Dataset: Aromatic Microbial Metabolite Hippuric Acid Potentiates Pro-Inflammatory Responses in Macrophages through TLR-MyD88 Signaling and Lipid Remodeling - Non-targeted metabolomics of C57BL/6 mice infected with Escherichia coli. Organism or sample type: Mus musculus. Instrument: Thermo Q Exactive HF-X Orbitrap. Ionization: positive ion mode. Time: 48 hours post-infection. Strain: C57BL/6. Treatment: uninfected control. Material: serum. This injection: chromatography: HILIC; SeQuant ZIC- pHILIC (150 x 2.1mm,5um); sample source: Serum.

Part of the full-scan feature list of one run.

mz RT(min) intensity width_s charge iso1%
127.076 1.97 5.6e5 9 - -
76.040 1.97 5.4e5 6 - -
128.107 1.97 5.1e5 9 - -
257.150 1.97 5.0e5 12 - -
152.071 1.97 4.9e5 3 - -
107.071 1.97 4.9e5 8 - -
288.218 1.97 4.3e5 4 - -
116.107 1.97 4.2e5 10 - -
166.087 1.97 3.9e5 13 - -
79.384 1.97 2.6e5 47 - -
616.178 1.99 1.0e6 7 - -
326.379 1.99 6.4e5 20 - -
294.862 1.99 5.4e5 6 3 60
574.318 1.99 4.3e5 19 - -
105.070 1.99 3.7e5 8 - -
417.337 1.99 3.5e5 10 - -
185.118 1.99 3.3e5 9 - -
101.071 1.99 2.9e5 4 - -
144.983 2.01 1.0e6 19 - -
124.097 2.01 8.2e5 11 - -
109.065 2.01 6.3e5 8 - -
90.092 2.01 5.2e5 37 - -
176.972 2.01 4.5e5 7 - -
220.183 2.01 2.8e5 11 - -
114.092 2.03 5.1e6 9 - -
53.024 2.03 1.1e6 16 - -
213.095 2.03 6.4e5 11 - -
369.352 2.03 4.5e5 9 - -
85.076 2.03 4.2e5 15 - -
239.107 2.03 3.9e5 10 - -
155.130 2.03 3.1e5 13 - -
246.134 2.03 3.1e5 12 - -
199.097 2.03 2.8e5 15 - -
88.076 2.04 3.5e6 76 - -
224.129 2.04 3.0e6 19 1 14
122.082 2.04 1.8e6 18 - -
53.023 2.04 1.3e6 16 - -
112.087 2.04 8.8e5 10 - -
315.159 2.04 8.4e5 12 - -
338.342 2.04 4.9e5 43 - -
263.238 2.04 4.5e5 18 - -
348.226 2.04 4.5e5 19 - -
75.056 2.04 3.7e5 12 - -
147.081 2.04 3.4e5 11 - -
218.111 2.04 3.2e5 149 - -
111.054 2.06 5.6e6 16 - -
304.236 2.06 7.8e5 48 - -
95.061 2.06 2.9e5 20 - -
250.052 2.06 2.8e5 9 - -
101.071 2.06 2.5e5 10 - -
212.091 2.08 8.9e5 16 - -
130.050 2.08 3.1e5 24 - -
135.102 2.10 4.9e6 4 - -
234.078 2.10 1.3e6 15 - -
74.097 2.10 5.4e5 34 - -
355.285 2.10 3.4e5 36 - -
72.081 2.10 3.1e5 9 - -
126.055 2.10 3.0e5 11 - -
102.067 2.10 2.8e5 17 - -
332.872 2.10 2.5e5 8 - -
284.295 2.12 3.3e5 26 - -
130.159 2.16 2.0e6 48 - -
61.040 2.16 1.3e6 34 - -
253.155 2.16 7.9e5 48 - -
225.113 2.16 2.6e5 34 - -
135.102 2.19 5.3e6 6 - -
59.061 2.21 2.0e6 69 - -
524.394 2.21 3.3e5 10 - -
590.323 2.21 2.9e5 30 - -
123.056 2.23 3.7e6 7 - -
522.379 2.23 2.8e5 10 - -
114.092 2.25 5.0e6 12 - -
279.232 2.29 5.3e5 49 - -
524.394 2.29 3.9e5 10 - -
298.115 2.29 3.0e5 45 - -
389.255 2.29 2.9e5 20 - -
381.203 2.29 2.7e5 35 - -
332.872 2.29 2.6e5 19 - -
135.102 2.32 5.4e6 13 - -
57.815 2.32 2.2e6 4 - -
333.207 2.32 4.1e5 47 - -
239.128 2.34 2.9e5 67 - -
451.319 2.36 3.4e5 46 - -
193.123 2.36 3.1e5 46 - -
127.076 2.40 3.9e5 51 - -
496.311 2.42 5.5e5 20 - -
383.218 2.42 3.5e5 23 - -
256.131 2.42 2.6e5 32 - -
663.455 2.44 2.7e5 28 - -
524.395 2.45 4.6e5 12 - -
474.196 2.45 4.2e5 41 - -
497.366 2.45 3.9e5 16 - -
522.379 2.45 3.8e5 19 - -
171.102 2.45 3.5e5 47 - -
637.306 2.45 3.2e5 10 - -
280.186 2.45 2.7e5 12 - -
228.196 2.47 3.9e5 102 - -
544.365 2.47 2.7e5 11 - -
114.092 2.49 5.1e6 10 - -
276.196 2.49 5.6e5 25 - -
